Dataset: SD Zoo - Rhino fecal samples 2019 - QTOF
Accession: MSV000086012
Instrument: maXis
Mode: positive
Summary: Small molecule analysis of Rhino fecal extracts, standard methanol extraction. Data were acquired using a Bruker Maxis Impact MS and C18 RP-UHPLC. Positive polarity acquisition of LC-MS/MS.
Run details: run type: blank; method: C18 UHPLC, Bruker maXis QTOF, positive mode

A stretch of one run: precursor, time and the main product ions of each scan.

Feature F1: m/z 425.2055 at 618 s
ProductMz	Intensity %
123.040	64
151.069	20
179.065	38
181.080	20
193.079	44
195.096	39
209.075	32
223.090	20
237.104	100
238.113	20
251.119	21
295.144	36
365.188	23
423.228	23

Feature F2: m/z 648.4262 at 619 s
ProductMz	Intensity %
123.039	6
137.055	3
163.070	2
195.094	3
237.103	5
295.147	4
307.151	3
311.142	4
329.150	3
351.170	3
385.178	3
629.080	3
645.489	3
648.425	100

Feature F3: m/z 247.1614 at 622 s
ProductMz	Intensity %
107.059	9
124.084	100
125.089	5
148.084	26
165.110	12

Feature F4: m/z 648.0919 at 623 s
ProductMz	Intensity %
123.039	2
137.055	2
191.026	1
197.073	1
209.075	1
237.105	2
251.123	1
269.130	1
293.129	1
311.137	1
323.141	1
329.150	2
646.477	1
648.091	100

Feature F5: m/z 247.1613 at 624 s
ProductMz	Intensity %
107.057	13
124.085	100
125.086	6
148.084	25
165.109	12

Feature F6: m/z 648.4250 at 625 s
ProductMz	Intensity %
123.040	3
137.054	2
181.077	2
197.073	2
209.075	1
237.103	3
251.121	1
293.131	2
295.141	1
309.158	2
311.136	2
323.140	1
341.149	2
648.425	100

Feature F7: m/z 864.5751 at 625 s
ProductMz	Intensity %
123.039	2
181.080	4
197.073	3
211.088	3
235.123	2
237.105	2
269.133	2
355.165	2
369.181	2
545.248	2
862.227	20
862.561	23
862.896	25
864.577	100

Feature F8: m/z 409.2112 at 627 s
ProductMz	Intensity %
123.041	18
179.064	30
179.099	26
193.077	18
195.095	19
209.073	21
221.112	23
223.088	21
237.104	100
251.118	18
349.151	18
351.168	31
407.194	22
409.207	37

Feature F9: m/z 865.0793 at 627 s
ProductMz	Intensity %
123.039	2
157.119	2
181.080	3
237.102	2
295.143	2
325.150	2
473.230	1
813.853	1
862.221	13
862.561	17
862.894	16
863.230	6
863.561	5
865.077	100

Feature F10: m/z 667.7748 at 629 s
ProductMz	Intensity %
123.039	7
137.055	4
179.062	4
181.080	4
195.097	6
197.074	3
209.072	4
237.104	6
311.139	5
323.144	6
648.094	7
648.427	5
648.754	5
667.773	100

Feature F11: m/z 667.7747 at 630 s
ProductMz	Intensity %
123.038	7
137.055	3
181.081	3
195.096	3
197.073	3
237.105	5
295.147	6
323.139	3
351.167	3
369.182	3
381.189	3
648.095	6
648.424	3
667.773	100

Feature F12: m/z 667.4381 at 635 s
ProductMz	Intensity %
137.053	2
179.063	1
181.079	2
209.073	2
237.105	3
251.082	2
265.097	1
267.115	2
295.148	3
311.137	1
325.156	2
351.168	2
369.174	2
667.438	100

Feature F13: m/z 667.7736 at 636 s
ProductMz	Intensity %
123.039	3
181.079	2
193.077	1
209.074	2
223.089	1
237.105	3
251.125	1
295.147	2
307.146	1
309.161	1
311.138	2
325.155	2
381.175	2
667.773	100

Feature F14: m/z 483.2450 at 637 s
ProductMz	Intensity %
123.039	58
179.062	28
181.079	47
193.079	21
195.097	39
209.075	20
223.087	24
235.127	26
237.104	100
238.108	24
295.143	62
351.169	19
481.233	27
483.245	19

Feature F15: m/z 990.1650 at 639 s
ProductMz	Intensity %
137.051	2
184.885	2
197.074	3
253.095	2
267.117	2
301.096	2
323.138	3
381.185	2
929.206	4
930.207	2
931.204	3
932.240	2
988.656	9
990.166	100

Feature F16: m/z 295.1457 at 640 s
ProductMz	Intensity %
123.040	15
137.093	4
179.065	100
180.067	9
195.094	17
235.089	25
235.126	6
237.105	90
238.105	7
293.132	10
295.148	16

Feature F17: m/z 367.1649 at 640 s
ProductMz	Intensity %
121.060	32
123.038	43
137.053	31
179.064	100
181.080	31
183.060	28
193.079	37
195.095	25
209.073	23
235.127	36
237.106	96
309.161	45
365.186	29
367.162	29

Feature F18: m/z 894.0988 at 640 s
ProductMz	Intensity %
123.040	2
157.116	2
181.080	2
197.079	3
216.919	2
226.949	2
253.101	2
255.111	2
269.128	2
295.142	2
323.149	3
381.177	2
517.247	2
894.100	100

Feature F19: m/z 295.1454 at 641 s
ProductMz	Intensity %
90.975	9
123.040	17
137.054	8
163.067	6
179.064	95
180.066	10
181.078	8
195.096	19
235.090	23
235.125	9
237.105	100
238.110	5
293.131	11
295.144	17

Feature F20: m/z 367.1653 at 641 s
ProductMz	Intensity %
121.060	23
123.039	27
137.055	19
179.064	50
181.079	20
193.080	28
195.096	23
209.075	28
237.106	100
251.120	16
293.132	17
307.145	32
309.161	24
367.160	20

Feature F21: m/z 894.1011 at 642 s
ProductMz	Intensity %
123.040	4
157.122	1
195.095	2
197.076	2
209.073	2
216.918	2
237.103	2
283.108	2
295.145	3
323.146	2
437.202	2
455.211	2
459.212	2
894.099	100

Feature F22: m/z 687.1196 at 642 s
ProductMz	Intensity %
123.040	9
137.055	5
181.081	6
195.093	4
197.074	6
209.075	5
237.106	7
251.120	5
253.132	4
295.148	5
667.441	5
668.109	5
685.422	10
687.119	100

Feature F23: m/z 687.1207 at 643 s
ProductMz	Intensity %
123.039	7
137.055	5
181.080	4
197.077	5
237.106	6
251.121	4
295.148	5
311.138	5
329.153	5
667.438	8
667.785	7
668.446	4
685.420	10
687.120	100

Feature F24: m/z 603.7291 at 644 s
ProductMz	Intensity %
123.040	28
137.053	12
181.080	18
193.080	11
197.075	20
207.097	12
209.078	19
211.089	11
223.090	15
237.107	22
255.114	11
329.149	13
601.530	12
603.728	100

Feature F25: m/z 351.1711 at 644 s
ProductMz	Intensity %
123.040	14
181.081	8
193.079	9
235.090	74
237.104	18
291.116	11
291.151	11
293.130	100
294.131	22
295.112	7
295.144	11
349.156	12
349.193	7
351.171	42

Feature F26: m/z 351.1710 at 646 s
ProductMz	Intensity %
123.039	17
179.065	13
181.081	12
209.076	8
223.087	11
233.112	9
235.089	71
237.106	28
291.152	11
293.129	100
294.135	13
349.157	10
349.191	12
351.171	47

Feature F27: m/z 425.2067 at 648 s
ProductMz	Intensity %
123.039	63
137.054	17
177.085	17
179.064	45
181.080	32
193.079	26
195.096	35
221.111	18
223.090	14
237.105	100
251.120	16
295.144	38
423.228	21
425.209	18

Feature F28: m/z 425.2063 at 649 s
ProductMz	Intensity %
123.039	37
137.055	20
151.071	17
179.064	48
181.080	17
193.081	17
195.096	44
197.073	15
223.089	27
235.126	28
237.106	100
251.121	22
295.145	30
425.205	27

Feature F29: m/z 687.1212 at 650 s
ProductMz	Intensity %
123.040	3
137.054	2
181.080	1
197.075	1
209.078	2
226.947	1
237.106	2
251.121	2
295.147	2
311.139	1
325.161	1
341.149	1
685.421	3
687.120	100

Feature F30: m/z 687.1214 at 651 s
ProductMz	Intensity %
123.039	2
137.054	1
181.079	1
195.095	3
197.074	2
209.076	1
237.106	2
238.107	1
295.148	2
311.143	2
325.154	1
329.153	2
685.424	6
687.122	100

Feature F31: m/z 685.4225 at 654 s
ProductMz	Intensity %
123.041	4
137.055	3
181.078	3
193.077	3
195.097	2
197.073	3
237.107	3
251.122	3
255.118	2
311.142	3
323.143	3
369.183	3
385.178	2
685.422	100

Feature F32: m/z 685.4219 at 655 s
ProductMz	Intensity %
123.040	4
137.054	2
179.065	2
181.079	3
197.077	3
209.073	2
237.106	4
251.121	2
255.116	2
295.147	2
311.141	2
341.151	2
369.179	2
685.423	100

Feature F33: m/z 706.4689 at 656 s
ProductMz	Intensity %
123.039	6
181.081	5
193.080	5
197.073	6
209.075	4
226.947	8
237.105	5
255.114	4
495.253	6
551.320	9
607.378	8
663.440	5
687.123	11
706.469	100

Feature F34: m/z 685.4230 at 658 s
ProductMz	Intensity %
123.039	2
137.055	1
193.079	1
195.093	1
209.075	1
237.106	2
253.101	1
323.143	1
325.159	1
367.169	1
369.178	1
381.179	1
683.347	1
685.422	100

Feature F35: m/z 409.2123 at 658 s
ProductMz	Intensity %
123.040	25
179.064	65
179.100	23
193.081	25
195.096	34
209.073	24
221.112	19
223.089	38
235.126	20
237.105	100
251.120	19
351.170	46
407.199	29
409.212	50

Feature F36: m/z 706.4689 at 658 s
ProductMz	Intensity %
123.040	5
209.078	4
237.104	5
495.258	8
496.263	4
551.319	11
552.326	5
607.380	10
608.379	4
663.438	10
664.449	5
686.786	4
687.122	4
706.468	100

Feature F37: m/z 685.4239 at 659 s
ProductMz	Intensity %
123.039	2
137.055	1
181.080	1
195.094	1
197.075	1
209.074	2
237.107	2
267.118	1
295.146	1
311.142	1
323.142	1
381.184	1
683.426	1
685.424	100

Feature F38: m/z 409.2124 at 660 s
ProductMz	Intensity %
123.039	27
179.064	72
179.098	22
181.080	24
195.096	33
221.115	21
223.089	27
237.107	100
295.145	21
349.193	25
351.170	34
407.194	30
407.229	21
409.214	53

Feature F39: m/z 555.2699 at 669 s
ProductMz	Intensity %
123.040	100
137.055	47
179.100	31
181.081	61
195.096	42
223.090	35
235.127	54
237.106	73
251.123	42
267.121	43
293.132	42
295.147	85
309.157	31
553.290	54

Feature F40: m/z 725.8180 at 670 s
ProductMz	Intensity %
123.041	13
137.056	7
181.081	7
197.075	9
237.108	13
295.147	8
351.174	8
685.425	37
686.438	14
706.134	8
706.465	8
706.804	7
723.374	6
725.817	100

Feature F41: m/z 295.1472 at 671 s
ProductMz	Intensity %
90.976	11
123.040	17
137.055	5
179.065	100
180.067	11
195.098	17
235.090	18
235.127	13
237.106	95
238.110	15
293.133	12
293.171	8
295.148	8

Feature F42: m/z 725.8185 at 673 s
ProductMz	Intensity %
123.039	4
137.056	5
193.082	3
197.077	3
226.946	4
237.105	6
255.115	3
295.147	6
307.145	3
311.143	4
425.205	3
685.424	14
686.427	5
725.819	100

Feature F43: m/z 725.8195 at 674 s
ProductMz	Intensity %
123.041	8
137.056	4
179.063	3
209.078	5
237.106	8
295.148	6
311.144	4
351.171	5
353.189	4
369.180	4
685.431	12
686.431	7
706.130	4
725.819	100

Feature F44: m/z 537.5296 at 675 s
ProductMz	Intensity %
123.040	7
193.081	5
237.107	6
281.293	16
282.276	100
283.279	26
299.301	19

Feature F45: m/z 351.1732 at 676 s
ProductMz	Intensity %
123.041	17
179.065	14
193.079	21
209.076	9
235.091	60
235.126	13
236.094	11
237.106	23
291.153	12
293.131	100
294.136	19
295.142	11
349.192	22
351.173	45

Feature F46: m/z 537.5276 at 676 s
ProductMz	Intensity %
237.108	5
281.293	16
282.276	100
283.279	21
299.302	16
300.306	5

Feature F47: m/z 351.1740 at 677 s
ProductMz	Intensity %
123.040	11
179.066	14
193.082	14
195.097	8
235.091	64
237.105	20
291.116	8
291.154	10
293.132	100
294.135	16
295.147	11
349.156	17
349.193	17
351.173	39

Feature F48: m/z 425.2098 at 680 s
ProductMz	Intensity %
123.041	32
137.056	16
179.066	44
181.083	23
193.083	23
195.097	38
209.076	17
235.126	25
237.106	100
295.149	40
365.183	18
423.192	18
423.233	16
425.211	29

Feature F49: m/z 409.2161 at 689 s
ProductMz	Intensity %
123.043	22
179.068	63
195.098	35
209.078	20
223.091	39
235.091	16
237.107	100
277.139	20
279.152	15
335.181	19
349.190	21
351.172	39
407.205	24
409.218	56

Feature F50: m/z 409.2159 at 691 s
ProductMz	Intensity %
123.041	39
179.067	55
179.103	17
195.099	32
221.117	18
223.092	27
235.092	17
237.108	100
291.153	20
295.148	17
349.158	32
351.175	36
407.198	27
409.214	51

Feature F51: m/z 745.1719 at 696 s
ProductMz	Intensity %
123.040	7
181.083	4
195.098	4
197.076	4
226.952	7
237.108	10
267.117	4
295.148	4
311.148	3
341.153	3
369.184	4
385.180	4
425.214	3
745.170	100

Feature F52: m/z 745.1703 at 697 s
ProductMz	Intensity %
123.041	9
137.056	7
181.081	5
197.076	4
209.076	5
223.090	4
226.948	4
231.058	4
237.105	4
251.124	7
255.117	4
295.153	5
369.191	4
745.168	100
